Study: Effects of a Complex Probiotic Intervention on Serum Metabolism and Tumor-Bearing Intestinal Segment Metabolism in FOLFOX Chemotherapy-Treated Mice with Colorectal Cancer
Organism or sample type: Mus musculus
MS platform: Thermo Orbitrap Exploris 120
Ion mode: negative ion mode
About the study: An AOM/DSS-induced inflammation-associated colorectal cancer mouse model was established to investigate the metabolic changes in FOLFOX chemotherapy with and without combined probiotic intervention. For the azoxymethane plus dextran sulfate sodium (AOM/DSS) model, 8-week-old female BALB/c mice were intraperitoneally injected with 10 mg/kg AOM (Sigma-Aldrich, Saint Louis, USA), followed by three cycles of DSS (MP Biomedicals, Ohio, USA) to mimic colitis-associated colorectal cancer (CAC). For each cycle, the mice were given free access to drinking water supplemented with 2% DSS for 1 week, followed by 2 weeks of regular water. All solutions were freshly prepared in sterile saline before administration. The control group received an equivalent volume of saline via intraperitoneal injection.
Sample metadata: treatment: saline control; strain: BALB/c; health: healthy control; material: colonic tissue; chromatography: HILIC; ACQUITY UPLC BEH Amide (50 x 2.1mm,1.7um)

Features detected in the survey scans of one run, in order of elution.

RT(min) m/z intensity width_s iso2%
3.65 368.009 3.8e5 3 -
3.65 266.999 3.0e5 3 -
3.65 346.028 2.9e5 3 -
3.65 283.028 2.5e5 4 -
3.65 286.006 2.5e5 3 -
3.65 450.012 2.1e5 3 -
3.65 204.004 1.3e5 3 -
3.65 383.113 1.3e5 3 -
3.66 480.121 1.8e6 2 -
3.66 193.034 1.7e6 3 -
3.66 311.108 1.3e6 3 -
3.66 188.056 1.3e6 3 -
3.66 299.016 1.3e6 5 -
3.66 362.084 1.1e6 2 -
3.66 330.058 6.9e5 5 -
3.66 215.032 6.8e5 3 -
3.66 212.032 3.2e5 3 -
3.66 317.001 3.0e5 3 -
3.66 314.027 2.9e5 15 -
3.66 164.011 2.9e5 6 -
3.66 208.985 2.3e5 3 -
3.66 336.049 2.0e5 3 -
3.67 253.008 1.5e6 5 -
3.67 76.039 7.7e5 3 -
3.67 298.113 7.5e5 3 -
3.67 99.008 6.7e5 5 -
3.67 359.117 4.6e5 3 -
3.67 120.029 4.3e5 3 -
3.67 400.097 4.0e5 4 -
3.67 414.092 3.6e5 5 -
3.67 338.097 3.5e5 4 -
3.67 113.035 2.9e5 5 -
3.67 267.071 2.9e5 5 -
3.67 402.163 2.6e5 4 -
3.67 679.181 2.4e5 2 -
3.67 225.060 2.1e5 3 -
3.67 996.303 1.8e5 3 -
3.67 354.070 1.5e5 4 -
3.68 753.279 1.0e6 3 -
3.68 657.198 9.2e5 4 -
3.68 256.094 6.6e5 4 -
3.68 439.123 3.2e5 5 -
3.68 475.240 1.8e5 3 -
3.70 171.006 1.6e6 5 -
3.70 575.195 1.3e6 3 -
3.70 318.094 1.2e6 4 -
3.70 1027.399 1.1e6 3 -
3.70 513.196 1.0e6 3 -
3.70 1089.401 1.0e6 3 21
3.70 576.192 9.6e5 3 -
3.70 195.050 6.8e5 5 -
3.70 155.020 6.4e5 3 -
3.70 770.297 6.3e5 3 -
3.70 361.136 4.8e5 3 -
3.70 257.042 4.1e5 3 -
3.70 197.021 3.6e5 4 -
3.70 1169.423 3.0e5 3 -
3.70 1171.401 3.0e5 3 -
3.70 1128.923 2.6e5 3 -
3.70 92.478 2.4e5 3 -
3.70 442.122 2.3e5 3 -
3.70 298.032 2.0e5 6 -
3.70 292.071 1.9e5 3 -
3.70 1098.914 1.9e5 3 -
3.70 247.129 1.9e5 3 -
3.70 346.126 1.8e5 3 -
3.70 1109.401 1.7e5 3 -
3.70 999.871 1.6e5 3 -
3.70 971.340 1.3e5 3 -
3.70 168.042 1.3e5 3 -
3.71 559.201 1.0e6 3 -
3.71 595.199 9.0e5 4 -
3.71 180.054 5.7e5 3 -
3.71 153.990 4.1e5 3 -
3.71 597.178 3.6e5 4 -
3.71 154.062 3.5e5 5 -
3.71 114.019 3.3e5 3 -
3.71 187.108 2.3e5 2 -
3.71 541.191 2.2e5 3 -
3.71 854.276 2.0e5 3 -
3.71 388.147 1.9e5 3 -
3.71 269.005 1.7e5 7 -
3.71 156.004 1.4e5 37 -
3.72 88.040 1.4e6 3 -
3.72 228.063 1.2e6 3 -
3.72 210.053 1.1e6 3 -
3.72 147.029 1.1e6 5 -
3.72 130.050 3.7e5 3 -
3.72 714.235 3.2e5 5 -
3.72 284.089 3.0e5 3 -
3.72 396.081 2.8e5 3 -
3.72 125.899 1.7e5 83 -
3.72 85.029 1.3e5 6 -
3.73 728.251 1.3e6 3 -
3.73 553.152 1.3e6 2 -
3.73 457.134 1.0e6 3 -
3.73 227.043 6.7e5 4 -
3.73 943.306 6.6e5 2 -
3.73 425.129 6.6e5 2 -
3.73 231.061 3.9e5 3 -
3.73 431.142 3.7e5 3 -
3.73 242.006 2.5e5 6 -
3.74 403.147 1.9e6 3 -
3.74 708.186 1.3e6 3 -
3.74 901.259 1.3e6 2 -
3.74 135.980 1.1e6 3 -
3.74 923.241 8.8e5 3 -
3.74 409.160 8.8e5 3 -
3.74 236.029 4.2e5 5 -
3.74 87.008 3.2e5 14 -
3.74 945.223 2.8e5 3 -
3.74 351.035 2.5e5 3 -
3.74 164.071 1.8e5 119 -
3.74 404.088 1.5e5 4 -
3.74 672.190 1.5e5 4 -
3.74 181.985 1.4e5 4 -
3.74 253.049 1.3e5 5 -
3.75 688.121 1.6e6 3 -
3.75 102.056 1.4e6 4 -
3.75 361.100 1.4e6 3 -
3.75 562.089 1.3e6 3 -
3.75 151.056 1.3e6 3 -
3.75 261.072 1.1e6 3 -
3.75 191.019 1.1e6 5 -
3.75 467.058 1.0e6 3 10
3.75 903.176 9.3e5 3 -
3.75 134.049 8.8e5 3 -
3.75 305.043 7.8e5 4 -
3.75 367.114 7.1e5 3 -
3.75 107.066 6.1e5 3 -
3.75 78.958 5.4e5 5 -
3.75 152.995 5.0e5 5 -
3.75 215.045 4.9e5 3 -
3.75 682.113 4.8e5 3 -
3.75 519.114 4.7e5 3 -
3.75 226.995 4.5e5 4 -
3.75 704.095 4.4e5 3 -
3.75 297.011 4.3e5 3 -
3.75 336.049 3.8e5 3 -
3.75 320.054 3.3e5 3 -
3.75 147.042 2.5e5 3 -
3.75 78.960 2.5e5 3 -
3.75 151.062 2.4e5 4 -
3.75 877.221 2.4e5 3 -
3.75 224.980 2.2e5 3 -
3.75 313.972 2.1e5 3 -
3.75 283.033 2.0e5 5 -
3.75 488.160 1.8e5 3 -
3.75 140.011 1.4e5 3 -
3.75 209.029 1.3e5 5 -
3.76 285.012 1.6e6 3 -
3.76 620.119 1.3e6 3 -
3.76 626.133 6.1e5 3 -
3.76 399.056 5.9e5 4 -
3.76 327.058 5.3e5 4 -
3.76 556.162 5.1e5 3 -
3.76 925.158 4.9e5 3 -
3.76 319.042 4.4e5 5 -
3.76 123.901 4.0e5 78 -
3.76 857.155 3.8e5 3 -
3.76 552.117 3.8e5 3 -
3.76 642.103 3.8e5 4 -
3.76 281.017 3.8e5 4 -
3.76 636.092 3.6e5 3 -
3.76 162.030 3.3e5 12 -
3.76 533.087 2.7e5 4 -
3.76 243.061 2.4e5 3 -
3.76 312.024 2.2e5 5 -
3.76 328.006 2.0e5 3 -
3.76 549.061 1.8e5 4 -
3.76 258.071 1.6e5 5 -
3.76 245.970 1.6e5 4 -
3.76 288.119 1.5e5 3 -
3.76 297.996 1.4e5 3 -
3.76 293.098 1.3e5 3 -
3.77 321.093 1.7e6 3 -
3.77 315.079 1.7e6 3 -
3.77 299.025 1.3e6 5 -
3.77 304.060 1.2e6 7 -
3.77 405.064 1.2e6 3 -
3.77 160.024 8.0e5 3 -
3.77 343.075 5.8e5 3 -
3.77 411.078 5.5e5 4 -
3.77 316.042 4.8e5 3 -
3.77 228.048 4.7e5 5 -
3.77 327.107 4.4e5 3 -
3.77 337.061 4.4e5 3 -
3.77 574.100 4.2e5 3 -
3.77 558.131 3.7e5 3 -
3.77 421.038 3.3e5 3 -
3.77 580.113 3.2e5 3 -
3.77 536.062 2.8e5 3 -
3.77 234.062 2.4e5 5 -
3.77 404.103 2.3e5 3 -
3.77 305.134 2.0e5 4 -
3.77 213.027 1.7e5 3 -
3.77 195.017 1.7e5 3 -
3.77 343.017 1.7e5 4 -
3.77 427.052 1.7e5 3 -
3.77 648.114 1.4e5 3 -
